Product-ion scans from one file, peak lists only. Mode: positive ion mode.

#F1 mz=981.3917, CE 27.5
411.145[3%]; 425.162[8%]; 426.167[5%]; 439.135[7%]; 440.184[4%]; 441.194[24%]; 453.152[9%]; 467.172[20%]; 468.179[9%]; 469.188[11%]; 481.149[14%]; 495.163[8%]; 496.172[16%]; 555.226[15%]; 583.220[100%]; 584.225[7%]; 615.246[6%]; 642.228[8%]; 643.239[86%]; 644.241[5%]; 665.219[4%]

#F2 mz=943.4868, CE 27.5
67.055[4%]; 69.034[4%]; 73.029[4%]; 81.071[3%]; 85.029[7%]; 91.040[4%]; 97.029[7%]; 405.137[5%]; 413.177[5%]; 519.292[8%]; 575.232[4%]; 681.345[11%]; 853.455[100%]; 854.464[5%]; 943.484[20%]

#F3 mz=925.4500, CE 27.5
67.055[3%]; 81.071[3%]; 85.029[4%]; 97.029[4%]; 98.976[8%]; 116.986[3%]; 131.002[4%]; 143.002[3%]; 149.013[3%]; 158.997[4%]; 170.997[4%]; 177.008[4%]; 189.008[3%]; 219.018[3%]; 241.112[11%]; 259.122[9%]; 267.090[6%]; 285.101[9%]; 293.055[4%]; 303.112[4%]; 317.179[9%]; 319.195[4%]; 335.191[3%]; 341.127[3%]; 485.170[4%]; 647.223[16%]; 763.391[3%]; 925.451[100%]

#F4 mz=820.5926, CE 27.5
67.055[56%]; 81.070[75%]; 93.070[53%]; 95.086[33%]; 120.888[31%]; 133.102[34%]; 145.101[34%]; 335.258[100%]; 479.812[30%]; 483.262[32%]; 540.844[32%]; 595.469[40%]; 622.488[30%]; 706.284[27%]

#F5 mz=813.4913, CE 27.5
68.653[3%]; 70.988[5%]; 72.227[2%]; 96.338[3%]; 184.075[7%]; 813.492[100%]

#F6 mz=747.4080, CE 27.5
67.055[2%]; 81.071[1%]; 91.055[1%]; 93.070[1%]; 171.176[1%]; 229.081[1%]; 230.204[1%]; 325.155[1%]; 549.237[1%]; 606.504[1%]; 606.672[1%]; 747.410[100%]

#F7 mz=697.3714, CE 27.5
190.995[4%]; 201.988[3%]; 257.043[4%]; 391.113[7%]; 409.163[5%]; 427.174[8%]; 527.273[9%]; 545.287[37%]; 559.231[5%]; 563.298[100%]; 581.308[36%]; 679.361[35%]; 697.370[61%]

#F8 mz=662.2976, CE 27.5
87.045[13%]; 417.206[4%]; 431.185[5%]; 433.244[9%]; 444.194[4%]; 445.204[7%]; 446.172[4%]; 447.176[8%]; 459.219[54%]; 460.228[10%]; 461.231[6%]; 475.214[20%]; 476.219[4%]; 519.237[11%]; 531.237[4%]; 533.220[3%]; 535.233[6%]; 545.255[4%]; 547.273[33%]; 563.264[7%]; 591.254[4%]; 593.239[8%]; 605.276[7%]; 606.284[100%]; 607.288[9%]; 622.279[79%]; 623.278[4%]; 662.297[17%]

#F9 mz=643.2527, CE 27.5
179.144[1%]; 200.975[1%]; 229.160[1%]; 291.013[1%]; 643.253[100%]

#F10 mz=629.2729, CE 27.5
55.055[1%]; 67.055[1%]; 69.071[1%]; 71.086[1%]; 79.055[1%]; 81.071[1%]; 83.086[1%]; 89.060[1%]; 91.055[1%]; 93.070[1%]; 95.086[2%]; 107.086[1%]; 109.102[1%]; 121.101[1%]; 123.117[1%]; 129.055[1%]; 135.117[1%]; 295.228[1%]; 629.274[100%]

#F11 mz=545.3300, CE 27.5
69.476[2%]; 383.278[1%]; 545.330[100%]

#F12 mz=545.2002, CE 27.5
56.965[1%]; 70.066[1%]; 74.979[1%]; 86.097[1%]; 97.029[1%]; 98.976[1%]; 104.131[1%]; 121.028[1%]; 185.042[1%]; 287.152[1%]; 303.310[1%]; 328.676[1%]; 368.213[1%]; 383.166[1%]; 411.035[1%]; 545.200[100%]

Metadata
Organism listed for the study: Rhynchosia volubilis
Mass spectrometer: Q Exactive
Project: Reference metabolome of Rhynchosia volubilis, several tissues, redundant spectra removed
